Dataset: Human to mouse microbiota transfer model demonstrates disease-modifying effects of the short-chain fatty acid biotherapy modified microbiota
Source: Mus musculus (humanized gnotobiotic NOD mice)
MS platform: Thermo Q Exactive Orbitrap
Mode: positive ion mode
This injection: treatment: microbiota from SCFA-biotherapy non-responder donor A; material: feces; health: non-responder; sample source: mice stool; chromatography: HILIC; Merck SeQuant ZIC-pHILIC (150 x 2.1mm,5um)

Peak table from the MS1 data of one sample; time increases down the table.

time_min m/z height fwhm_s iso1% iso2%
13.01 418.1976 1.5e6 45 - -
13.01 309.1074 1.5e6 22 - -
13.01 278.1112 1.4e6 15 - -
13.01 275.1361 1.3e6 18 - -
13.01 88.0758 1.3e6 13 - -
13.01 147.0768 1.1e6 17 - -
13.02 323.0643 3.3e6 12 - -
13.02 265.1116 1.5e6 25 - -
13.02 471.1924 1.4e6 47 - -
13.02 237.1241 1.1e6 17 - -
13.02 155.0110 1.0e6 15 - -
13.02 231.1454 1.0e6 17 - -
13.04 347.1246 3.1e6 38 - -
13.04 278.0926 1.8e6 11 - -
13.04 366.1391 9.8e5 21 - -
13.05 364.1992 4.9e6 16 - -
13.05 165.0549 4.3e6 16 - -
13.05 160.1600 2.6e6 13 - -
13.05 318.1169 1.8e6 24 - -
13.05 345.0463 1.7e6 15 - -
13.05 388.1360 1.7e6 27 - -
13.05 215.1032 1.3e6 42 - -
13.05 200.1286 1.1e6 22 - -
13.05 204.1236 9.8e5 16 - -
13.07 202.1080 3.1e6 34 - -
13.07 348.1453 3.1e6 14 - -
13.07 231.0977 2.0e6 46 - -
13.07 289.1521 1.8e6 9 - -
13.07 248.0750 1.4e6 16 - -
13.07 476.3295 1.4e6 30 - -
13.07 345.1789 1.2e6 20 - -
13.08 298.1020 2.3e6 25 - -
13.08 168.0638 1.8e6 11 - -
13.08 273.1078 1.7e6 11 - -
13.08 329.0844 1.1e6 36 - -
13.08 411.2244 1.0e6 22 - -
13.10 260.1488 5.2e6 16 - -
13.10 175.0582 4.6e6 15 - -
13.10 314.1832 1.2e6 10 - -
13.10 176.1116 1.2e6 11 - -
13.10 100.0758 1.2e6 20 - -
13.10 348.0986 1.2e6 46 - -
13.13 282.1198 5.1e6 28 - -
13.13 220.0822 5.1e6 17 - -
13.13 349.1118 2.3e6 36 - -
13.13 225.0374 2.3e6 16 - -
13.13 302.0869 1.7e6 36 - -
13.13 188.0358 1.6e6 15 - -
13.13 204.0975 1.4e6 48 - -
13.13 300.1205 1.1e6 23 - -
13.13 254.1387 1.0e6 16 - -
13.14 451.1931 1.2e6 36 - -
13.16 287.1240 4.9e6 28 - -
13.16 314.1094 3.5e6 17 - -
13.16 415.1711 1.9e6 32 - -
13.16 331.1497 1.1e6 20 - -
13.17 400.1719 2.9e6 21 - -
13.17 197.0906 1.8e6 19 - -
13.17 187.0720 1.3e6 44 - -
13.17 394.1704 1.1e6 43 - -
13.17 143.0455 1.1e6 19 - -
13.17 336.0920 1.0e6 18 - -
13.19 274.1881 5.2e6 20 15 -
13.19 277.1229 3.7e6 26 - -
13.19 387.1889 1.7e6 37 - -
13.19 408.1178 1.5e6 19 - -
13.20 357.1791 5.2e6 20 19 -
13.20 247.1292 3.5e6 60 - -
13.20 244.1184 3.0e6 19 - -
13.20 212.0594 2.8e6 15 - -
13.20 298.1286 1.3e6 23 - -
13.20 215.0645 1.0e6 19 - -
13.22 259.1402 2.0e6 14 - -
13.22 390.1071 1.9e6 20 - -
13.22 208.1815 1.8e6 57 - -
13.22 302.1225 1.6e6 34 - -
13.22 286.1765 1.4e6 16 - -
13.23 239.1508 2.3e6 16 - -
13.23 301.1031 1.9e6 32 - -
13.23 172.0675 1.7e6 15 - -
13.26 301.1520 2.3e6 22 - -
13.26 321.1478 1.7e6 50 - -
13.26 246.0611 9.8e5 11 - -
13.28 190.1192 5.1e6 14 - -
13.28 206.1393 2.2e6 15 - -
13.28 403.1801 1.0e6 26 - -
13.31 194.1030 4.2e6 26 - -
13.31 267.1350 3.9e6 30 - -
13.31 376.1220 1.5e6 21 - -
13.31 290.1499 1.2e6 14 - -
13.31 280.2125 1.2e6 19 - -
13.33 380.1816 3.6e6 21 29 -
13.33 362.1440 2.8e6 25 - -
13.33 253.1108 2.8e6 18 - -
13.33 336.1290 1.6e6 20 - -
13.34 217.1552 1.5e6 23 - -
13.34 329.1473 1.2e6 28 - -
13.36 203.1397 2.4e6 16 - -
13.36 430.1576 1.8e6 42 - -
13.36 363.1591 1.6e6 11 - -
13.37 246.1818 4.0e6 17 - -
13.37 374.2399 2.9e6 17 22 -
13.37 288.1437 1.9e6 53 - -
13.37 374.1433 1.7e6 20 - -
13.37 256.0934 1.5e6 29 - -
13.37 401.1673 1.1e6 28 - -
13.37 278.1441 9.9e5 7 - -
13.39 351.1303 2.6e6 21 - -
13.39 246.1341 2.3e6 21 - -
13.39 332.0957 2.1e6 24 - -
13.39 262.0925 1.7e6 29 - -
13.39 281.1119 1.5e6 24 - -
13.40 310.1141 4.2e6 25 - -
13.40 240.1229 4.0e6 17 - -
13.40 253.1551 2.1e6 19 - -
13.40 339.1548 2.0e6 20 - -
13.40 316.1586 1.5e6 16 - -
13.40 211.6060 1.3e6 16 - -
13.40 436.1937 1.1e6 20 - -
13.40 233.0638 1.0e6 24 - -
13.42 297.1198 2.3e6 22 - -
13.42 296.0995 2.0e6 21 - -
13.42 355.1869 1.2e6 26 - -
13.43 180.0872 3.8e6 39 - -
13.43 314.1451 1.9e6 35 - -
13.43 401.2034 1.3e6 20 - -
13.45 289.1392 3.7e6 18 - -
13.45 402.1515 3.5e6 29 - -
13.45 399.2605 1.6e6 14 - -
13.45 444.2771 1.2e6 37 - -
13.45 417.1890 1.2e6 27 - -
13.45 366.0642 1.0e6 23 - -
13.46 319.1507 3.7e6 21 - -
13.46 464.2533 2.8e6 33 32 -
13.46 255.1459 2.5e6 19 - -
13.46 442.1437 1.5e6 26 - -
13.46 320.1042 1.2e6 28 - -
13.48 292.1542 2.2e6 25 - -
13.48 312.1562 1.2e6 12 - -
13.49 355.1489 2.5e6 18 - -
13.51 295.1140 3.5e6 17 - -
13.51 335.1451 2.4e6 19 - -
13.51 189.1240 1.8e6 24 - -
13.51 232.0822 1.7e6 87 - -
13.52 370.1975 5.2e6 16 22 -
13.52 323.1831 4.0e6 25 - -
13.52 351.1576 3.1e6 18 - -
13.52 394.1613 1.3e6 21 - -
13.54 365.1062 3.6e6 38 - -
13.54 335.0953 2.3e6 18 - -
13.54 245.0639 1.6e6 48 - -
13.54 347.1567 1.2e6 25 - -
13.54 398.1937 9.9e5 35 - -
13.55 354.2029 1.2e6 19 - -
13.57 304.1509 5.0e6 18 - -
13.57 296.1609 3.3e6 14 - -
13.57 275.1604 2.9e6 17 - -
13.57 211.0583 2.4e6 41 - -
13.57 436.2403 1.8e6 21 31 -
13.57 349.1608 1.2e6 21 - -
13.58 360.1665 5.0e6 31 40 -
13.58 202.1193 2.2e6 18 - -
13.60 399.1375 2.7e6 19 - -
13.60 325.1758 2.4e6 16 - -
13.60 340.1593 1.0e6 26 - -
13.60 234.1088 1.0e6 59 - -
13.61 377.1555 3.8e6 20 - -
13.61 364.1990 3.2e6 17 - -
13.61 346.1977 2.6e6 19 - -
13.61 324.1879 1.0e6 20 - -
13.63 267.1266 2.4e6 19 - -
13.63 326.1717 1.3e6 15 - -
13.63 192.1237 1.1e6 31 - -
13.64 384.2135 2.0e6 18 - -
13.64 284.1253 1.9e6 23 - -
13.64 254.0777 1.4e6 32 - -
13.64 360.2248 1.3e6 16 - -
13.64 433.1825 9.9e5 14 - -
13.66 243.1456 3.8e6 21 - -
13.66 307.1014 2.1e6 49 - -
13.66 244.1297 1.8e6 17 - -
13.66 240.0978 1.4e6 31 - -
13.66 360.0704 1.4e6 23 - -
13.69 450.1604 1.1e6 32 - -
13.69 198.0380 1.1e6 22 - -
13.71 132.0658 3.5e6 18 - -
13.71 294.1817 2.1e6 13 - -
13.71 335.1622 2.1e6 15 37 -
13.71 328.1385 1.4e6 15 - -
13.71 282.1450 1.3e6 19 - -
13.72 164.0923 3.4e6 24 - -
13.72 150.0765 2.4e6 18 - -
13.72 248.1248 1.8e6 20 - -
13.72 245.1249 1.7e6 18 - -
13.72 244.0933 1.1e6 37 - -
13.72 350.1712 1.0e6 22 - -
13.72 430.1852 1.0e6 26 - -
13.75 274.1040 3.4e6 46 15 -
13.75 305.0774 1.6e6 22 - -
13.75 122.0239 1.3e6 34 - -
